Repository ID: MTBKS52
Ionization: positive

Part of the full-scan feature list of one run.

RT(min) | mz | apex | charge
13.30 | 154.972 | 4.4e1 | -
13.30 | 338.275 | 2.4e1 | -
13.31 | 157.079 | 1.6e1 | -
13.32 | 774.498 | 2.4e1 | -
13.32 | 137.967 | 2.0e1 | -
13.32 | 691.452 | 1.6e1 | -
13.32 | 331.280 | 1.6e1 | -
13.33 | 111.522 | 5.3e1 | -
13.33 | 140.996 | 3.7e1 | -
13.35 | 154.967 | 3.4e1 | -
13.35 | 781.477 | 1.9e1 | -
13.36 | 115.966 | 3.6e1 | -
13.36 | 138.976 | 2.1e1 | -
13.38 | 184.986 | 6.8e1 | -
13.38 | 111.518 | 4.8e1 | -
13.38 | 158.963 | 4.0e1 | -
13.38 | 165.988 | 3.0e1 | -
13.38 | 480.224 | 2.0e1 | -
13.39 | 546.385 | 2.9e1 | -
13.39 | 449.211 | 1.8e1 | -
13.40 | 145.956 | 3.1e1 | -
13.40 | 375.255 | 2.5e1 | -
13.40 | 101.075 | 1.8e1 | -
13.40 | 125.966 | 1.6e1 | -
13.41 | 545.387 | 6.6e1 | 1
13.41 | 774.515 | 3.3e1 | -
13.41 | 577.406 | 2.1e1 | -
13.42 | 779.449 | 8.6e1 | 1
13.43 | 779.459 | 8.1e1 | 1
13.43 | 141.982 | 4.1e1 | -
13.43 | 241.887 | 3.3e1 | -
13.44 | 128.952 | 2.3e1 | -
13.45 | 140.993 | 4.6e1 | -
13.45 | 101.069 | 1.7e1 | -
13.45 | 241.883 | 3.7e1 | -
13.45 | 563.212 | 3.1e1 | -
13.45 | 925.503 | 3.0e1 | 1
13.46 | 100.012 | 2.2e1 | -
13.47 | 110.016 | 2.8e1 | -
13.47 | 567.210 | 2.6e1 | -
13.48 | 510.286 | 6.3e1 | -
13.48 | 112.515 | 2.9e1 | -
13.49 | 1047.464 | 1.7e1 | -
13.50 | 483.270 | 8.5e1 | -
13.50 | 474.269 | 5.2e1 | -
13.50 | 115.965 | 3.7e1 | -
13.50 | 524.366 | 3.5e1 | -
13.50 | 639.122 | 1.9e1 | -
13.50 | 1047.445 | 1.7e1 | -
13.50 | 302.980 | 6.7e1 | -
13.50 | 711.201 | 2.5e1 | -
13.50 | 1021.457 | 2.4e1 | -
13.50 | 443.334 | 2.4e1 | -
13.50 | 1013.518 | 2.2e1 | -
13.51 | 965.525 | 7.2e1 | -
13.51 | 536.191 | 4.4e1 | -
13.51 | 991.556 | 4.2e1 | -
13.51 | 154.968 | 3.8e1 | -
13.51 | 165.983 | 2.9e1 | -
13.51 | 542.186 | 1.9e1 | -
13.51 | 863.480 | 1.6e1 | -
13.52 | 290.609 | 5.0e1 | -
13.52 | 965.538 | 4.9e1 | -
13.52 | 987.499 | 2.9e1 | -
13.52 | 142.989 | 1.9e1 | -
13.52 | 493.278 | 1.8e1 | -
13.53 | 541.192 | 5.7e1 | -
13.53 | 241.888 | 3.4e1 | -
13.53 | 271.097 | 2.9e1 | -
13.53 | 567.193 | 2.1e1 | -
13.53 | 291.605 | 1.9e1 | -
13.54 | 182.964 | 7.0e1 | -
13.54 | 537.193 | 6.8e1 | -
13.54 | 578.193 | 5.2e1 | -
13.54 | 448.261 | 4.8e1 | -
13.56 | 893.486 | 3.7e1 | -
13.56 | 529.389 | 3.1e1 | -
13.56 | 511.228 | 2.4e1 | -
13.56 | 484.276 | 2.3e1 | -
13.57 | 457.240 | 3.1e1 | -
13.57 | 137.967 | 1.8e1 | -
13.59 | 484.283 | 1.9e1 | -
13.61 | 536.189 | 2.3e1 | -
13.61 | 101.071 | 2.1e1 | -
13.61 | 418.244 | 1.8e1 | -
13.63 | 139.988 | 8.9e1 | -
13.63 | 223.988 | 4.9e1 | -
13.63 | 435.255 | 1.7e1 | -
13.64 | 270.099 | 2.8e1 | -
13.64 | 117.959 | 1.6e1 | -
13.65 | 241.883 | 3.7e1 | -
13.67 | 113.964 | 3.5e1 | -
13.67 | 110.019 | 3.1e1 | -
13.67 | 100.011 | 2.7e1 | -
13.67 | 186.981 | 4.3e1 | -
13.67 | 154.973 | 3.4e1 | -
13.67 | 435.247 | 2.4e1 | -
13.68 | 223.993 | 4.5e1 | -
13.68 | 284.909 | 1.9e1 | -
13.68 | 893.476 | 1.8e1 | -
